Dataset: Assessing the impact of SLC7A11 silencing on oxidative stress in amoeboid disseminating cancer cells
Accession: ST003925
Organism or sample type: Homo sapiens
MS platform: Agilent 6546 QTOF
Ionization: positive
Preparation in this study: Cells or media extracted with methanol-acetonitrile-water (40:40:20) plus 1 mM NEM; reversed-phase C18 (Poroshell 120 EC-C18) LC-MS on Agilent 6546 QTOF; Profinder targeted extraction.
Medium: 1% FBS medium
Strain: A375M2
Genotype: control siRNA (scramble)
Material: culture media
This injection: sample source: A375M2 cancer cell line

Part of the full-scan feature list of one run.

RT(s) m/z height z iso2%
642 390.156 9.0e3 - -
642 573.216 7.4e3 - -
642 128.069 7.2e3 - -
642 165.062 7.1e3 - -
642 213.085 5.9e3 - -
643 1051.297 2.5e4 1 24
643 1051.045 2.4e4 2 -
643 1051.795 1.4e4 - -
643 841.034 1.2e4 - -
643 386.135 1.2e4 - -
643 841.442 9.5e3 - -
643 557.248 9.1e3 - -
643 841.638 8.7e3 - -
643 509.003 8.4e3 - -
643 841.250 8.2e3 1 -
643 1050.788 8.1e3 - -
643 209.531 7.3e3 - -
643 1050.801 6.8e3 - -
643 341.099 6.3e3 - -
643 1062.284 5.8e3 - -
643 144.064 5.7e3 - -
644 825.109 2.6e4 1 17
644 374.034 1.9e4 2 -
644 753.075 1.6e4 1 -
644 647.018 1.4e4 - -
644 255.078 1.1e4 - -
644 211.420 9.3e3 - -
644 226.075 9.2e3 - -
644 271.073 8.8e3 - -
644 115.053 8.7e3 - -
644 807.374 8.6e3 1 -
644 211.402 8.4e3 - -
644 227.082 8.3e3 - -
644 1052.292 7.9e3 1 -
644 747.059 7.6e3 - -
644 211.456 6.9e3 - -
644 152.060 6.6e3 - -
644 168.055 6.5e3 - -
644 775.056 6.3e3 - -
644 231.079 6.2e3 - -
644 754.077 5.9e3 - -
644 433.110 5.9e3 - -
645 183.147 3.7e4 1 -
645 551.234 3.4e4 1 -
645 295.094 3.2e4 1 -
645 649.147 2.9e4 1 19
645 633.178 2.6e4 1 21
645 158.116 2.5e4 - -
645 905.286 2.0e4 1 -
645 535.257 2.0e4 1 20
645 502.103 1.8e4 2 -
645 114.054 1.8e4 - -
645 141.066 1.8e4 - -
645 553.002 1.8e4 1 -
645 197.058 1.6e4 - -
645 655.163 1.6e4 1 -
645 727.195 1.6e4 1 -
645 211.386 1.4e4 - -
645 170.107 1.4e4 - -
645 731.093 1.4e4 1 -
645 455.079 1.3e4 - -
645 245.093 1.2e4 - -
645 726.170 1.0e4 - -
645 929.038 1.0e4 1 -
645 138.090 9.7e3 - -
645 325.578 9.4e3 - -
645 244.085 9.0e3 - -
645 1003.200 8.8e3 1 -
645 136.074 8.5e3 - -
645 251.100 8.4e3 - -
645 100.038 8.4e3 - -
645 744.931 8.3e3 - -
645 923.021 8.3e3 1 -
645 268.044 7.4e3 - -
645 842.234 7.3e3 - -
645 215.083 7.3e3 - -
645 574.984 7.3e3 - -
645 202.075 7.3e3 - -
645 749.162 7.0e3 - -
645 748.150 6.7e3 - -
645 317.087 6.5e3 - -
645 100.075 5.9e3 - -
645 889.309 5.9e3 - -
645 457.068 5.9e3 - -
645 847.083 5.5e3 1 -
646 318.140 3.5e4 1 -
646 296.158 2.4e4 - -
646 181.063 1.4e4 - -
646 110.974 1.2e4 - -
646 374.167 9.8e3 - -
646 325.120 9.6e3 - -
646 374.913 8.0e3 - -
646 764.118 7.8e3 1 -
646 156.092 7.5e3 - -
646 666.205 6.8e3 - -
646 334.137 6.1e3 - -
646 211.603 5.9e3 - -
646 671.128 5.5e3 - -
647 383.168 1.7e4 1 -
647 1052.794 1.3e4 - -
647 231.049 9.1e3 - -
648 393.007 2.9e4 1 -
648 531.214 1.0e4 - -
648 842.837 7.4e3 - -
648 366.045 7.0e3 - -
648 842.439 7.0e3 - -
648 940.081 6.3e3 1 -
649 348.235 3.1e4 1 -
649 399.024 2.3e4 1 -
649 867.446 2.3e4 - -
649 1084.054 1.9e4 2 -
649 568.969 1.8e4 - -
649 867.245 1.8e4 1 -
649 867.848 1.6e4 - -
649 1083.803 1.4e4 2 -
649 1089.548 1.1e4 - -
649 434.034 1.1e4 - -
649 867.042 9.3e3 1 -
649 417.033 9.3e3 - -
649 119.918 9.2e3 - -
649 1083.551 8.8e3 - -
649 1089.303 7.8e3 2 -
649 842.638 7.6e3 - -
649 189.018 7.4e3 - -
649 323.143 7.1e3 - -
650 260.183 4.1e4 - -
650 396.149 2.7e4 1 -
650 867.645 2.2e4 - -
650 410.069 1.5e4 - -
650 328.111 1.2e4 - -
650 265.102 9.8e3 - -
650 293.144 9.8e3 - -
650 303.962 8.2e3 - -
650 590.950 7.7e3 - -
650 283.149 7.5e3 - -
650 366.076 7.0e3 - -
650 368.118 6.8e3 - -
650 423.034 6.3e3 - -
650 608.009 5.9e3 - -
650 623.975 5.6e3 - -
651 716.425 1.0e4 - -
651 385.215 1.0e4 - -
653 803.456 1.2e4 1 -
653 497.156 9.4e3 - -
654 781.472 6.2e3 - -
655 169.131 1.9e4 - -
655 456.175 1.2e4 - -
655 478.156 7.1e3 - -
656 229.152 2.3e4 - -
656 113.070 2.3e4 - -
656 551.233 1.5e4 - -
656 701.486 1.4e4 1 -
656 296.157 1.3e4 - -
656 141.065 1.1e4 - -
656 1678.049 6.1e3 - -
657 112.111 2.6e4 - -
657 183.147 2.6e4 - -
657 125.070 1.9e4 - -
657 183.111 1.2e4 - -
657 138.090 1.1e4 - -
659 374.115 7.5e3 - -
659 383.167 7.3e3 - -
660 230.045 2.2e4 - -
660 348.113 2.0e4 - -
660 345.138 7.5e3 - -
661 537.145 2.1e4 - -
661 497.153 9.6e3 - -
661 300.334 6.6e3 - -
663 304.208 1.2e4 - -
666 196.905 3.1e4 - -
667 118.919 2.0e4 - -
667 158.959 1.7e4 - -
667 440.143 1.5e4 - -
667 353.043 1.4e4 - -
667 375.025 1.2e4 - -
667 456.174 1.0e4 - -
667 478.155 5.8e3 - -
667 220.932 5.5e3 - -
668 214.915 3.6e4 - -
668 841.241 1.1e4 - -
668 841.435 9.7e3 - -
668 1051.292 9.2e3 2 -
668 1051.036 8.8e3 2 -
668 841.038 7.7e3 - -
668 1051.781 7.5e3 - -
668 116.940 7.2e3 - -
668 1057.039 5.8e3 - -
669 841.231 1.0e4 - -
669 1051.045 8.5e3 2 -
669 102.924 8.3e3 - -
669 337.078 6.7e3 - -
669 236.897 5.8e3 - -
670 549.108 2.3e4 1 -
670 273.164 1.6e4 - -
670 527.125 8.5e3 - -
671 145.076 1.3e4 - -
671 879.232 1.1e4 - -
671 143.062 9.4e3 - -
672 705.216 4.0e4 1 14
672 116.069 4.0e4 - -
672 189.067 3.8e4 - -
672 129.054 3.5e4 - -
672 231.146 3.2e4 1 -
672 661.227 2.7e4 1 -
672 220.040 2.7e4 - -
672 130.047 2.5e4 - -
672 257.086 2.3e4 - -
672 235.105 2.3e4 - -
672 292.096 2.1e4 - -
672 567.020 2.0e4 1 -
672 112.020 2.0e4 - -
672 391.066 1.9e4 - -
672 235.072 1.9e4 - -
672 194.078 1.8e4 - -
672 203.078 1.7e4 - -
672 307.107 1.6e4 1 -
672 743.164 1.6e4 1 -
672 194.060 1.5e4 - -
672 291.112 1.4e4 - -
672 919.124 1.2e4 1 -
672 142.030 1.2e4 - -
672 348.080 1.2e4 - -
672 103.053 1.2e4 - -
672 176.092 1.1e4 - -
672 397.075 9.4e3 - -
672 1082.556 9.4e3 2 -
672 216.060 8.4e3 - -
672 273.051 8.4e3 - -
672 311.157 8.2e3 - -
672 1082.301 8.0e3 2 -
672 213.097 8.0e3 - -
672 349.075 7.7e3 - -
672 185.068 7.5e3 - -
672 523.030 7.4e3 - -
672 257.125 7.1e3 - -
672 219.057 7.0e3 - -
672 1095.274 6.6e3 - -
672 699.175 6.3e3 - -
672 289.097 6.2e3 - -
672 1082.791 5.6e3 - -
673 275.135 3.9e4 - -
673 199.082 1.6e4 - -
673 318.138 1.5e4 - -
673 139.085 1.3e4 - -
673 218.045 1.3e4 - -
673 192.045 1.2e4 - -
673 304.208 1.1e4 - -
673 301.113 7.9e3 - -
673 329.059 6.6e3 - -
673 115.020 6.4e3 - -
673 742.982 6.4e3 - -
673 969.417 5.9e3 - -
673 265.124 5.5e3 - -
674 606.251 1.4e4 1 -
674 265.114 1.2e4 - -
674 628.233 1.1e4 - -
674 136.082 1.0e4 - -
674 255.134 7.1e3 - -
675 374.110 2.3e4 - -
675 353.087 1.7e4 - -
675 202.029 1.4e4 - -
675 120.079 1.1e4 - -
675 682.226 7.2e3 - -
675 217.094 6.5e3 - -
675 158.055 6.2e3 - -
676 264.121 4.0e4 - -
676 104.051 1.9e4 - -
676 309.105 1.5e4 - -
676 176.067 1.4e4 - -
676 178.084 1.2e4 - -
676 239.076 1.2e4 - -
676 230.138 1.2e4 - -
676 276.139 8.7e3 - -
676 234.109 7.6e3 - -
676 175.069 7.5e3 - -
676 147.024 7.1e3 - -
676 855.932 6.7e3 - -
676 1052.907 6.5e3 - -
676 551.051 5.8e3 - -
676 965.845 5.8e3 - -
677 176.052 3.8e4 - -
677 159.089 2.4e4 - -
677 111.090 1.7e4 - -
677 618.242 1.6e4 1 -
677 229.130 1.3e4 - -
677 162.089 1.2e4 - -
677 137.040 1.1e4 - -
677 157.095 8.3e3 - -
677 977.915 7.7e3 - -
677 172.040 7.6e3 - -
677 977.848 7.5e3 2 -
677 165.054 7.2e3 - -
677 100.045 7.1e3 - -
677 912.726 7.0e3 3 -
677 912.660 6.6e3 3 -
677 921.125 6.4e3 - -
677 192.085 6.0e3 - -
677 1055.062 5.8e3 - -
677 551.044 5.7e3 - -
678 218.064 1.3e4 - -
678 113.106 8.6e3 - -
678 385.214 7.3e3 - -
678 1095.261 6.7e3 - -
678 749.179 6.4e3 - -
678 974.918 6.4e3 - -
679 1053.300 9.4e3 - -
679 978.283 7.5e3 - -
679 979.704 7.4e3 - -
679 1140.984 6.3e3 - -
679 1244.628 6.0e3 - -
679 912.801 5.9e3 3 -
680 143.071 3.4e4 - -
680 130.063 3.3e4 - -
680 117.056 3.3e4 - -
680 115.052 2.9e4 - -
680 170.057 2.7e4 - -
680 913.196 1.0e4 - -
680 1053.525 9.4e3 - -
680 978.344 8.8e3 - -
680 912.931 7.9e3 - -
680 1053.457 6.4e3 - -
680 1141.332 5.8e3 - -
680 1141.070 5.8e3 - -
693 132.079 2.6e4 - -
693 104.048 1.1e4 - -
693 131.048 7.2e3 - -
693 170.057 6.7e3 - -
694 330.141 3.8e4 1 -
694 103.053 3.3e4 - -
694 352.122 3.2e4 1 -
694 130.063 3.0e4 - -
694 146.058 2.9e4 - -
694 158.082 2.8e4 - -
694 146.094 1.8e4 - -
694 144.079 1.7e4 - -
694 117.056 1.7e4 - -
694 126.053 1.6e4 - -
694 107.047 1.2e4 - -
694 263.135 9.0e3 - -
694 129.068 8.9e3 - -
694 143.071 8.7e3 - -
694 172.073 8.0e3 - -
694 115.053 7.9e3 - -
695 313.112 8.6e3 - -
702 784.990 7.7e3 - -
702 785.047 7.5e3 - -
702 877.286 6.3e3 - -
702 877.162 5.8e3 - -
704 243.084 1.5e4 - -
706 791.624 9.3e3 - -
707 752.043 6.2e3 - -
710 211.141 6.7e3 - -
722 117.055 3.9e4 - -
722 505.037 1.6e4 - -
722 619.198 1.6e4 - -
722 130.070 1.2e4 - -
723 172.073 3.4e4 - -
723 129.068 3.1e4 - -
723 107.047 2.8e4 - -
723 203.114 2.1e4 - -
723 105.043 1.9e4 - -
723 263.135 1.8e4 - -
723 217.130 1.7e4 - -
723 192.099 1.7e4 - -
723 131.047 1.5e4 - -
723 102.044 1.3e4 - -
723 105.068 1.0e4 - -
723 603.227 9.4e3 - -
724 144.078 1.2e4 - -
727 196.904 9.4e3 - -
729 118.918 6.6e3 - -
730 331.204 7.3e3 - -
731 335.100 9.0e3 - -
731 722.147 6.3e3 - -
732 700.166 2.7e4 1 26
734 214.914 9.5e3 - -
750 657.223 1.6e4 - -
751 274.087 8.5e3 - -
753 658.226 6.2e3 - -
772 1425.395 8.4e3 - -
773 1222.624 2.2e4 - -
773 1069.276 1.9e4 - -
773 1225.323 1.7e4 - -
773 1225.456 1.7e4 - -
773 1070.053 1.4e4 - -
773 1429.690 1.2e4 - -
773 1074.402 1.1e4 - -
773 1247.464 1.1e4 - -
773 1429.181 7.7e3 3 -
773 1072.779 6.6e3 - -
773 1455.519 5.9e3 - -
773 1458.525 5.6e3 2 -
774 1222.606 3.7e4 - -
774 1069.406 3.6e4 2 -
774 1221.890 2.9e4 1 -
774 1070.031 2.3e4 - -
774 950.807 2.3e4 - -
774 1069.286 2.2e4 2 -
774 950.914 2.2e4 - -
774 950.696 2.1e4 3 -
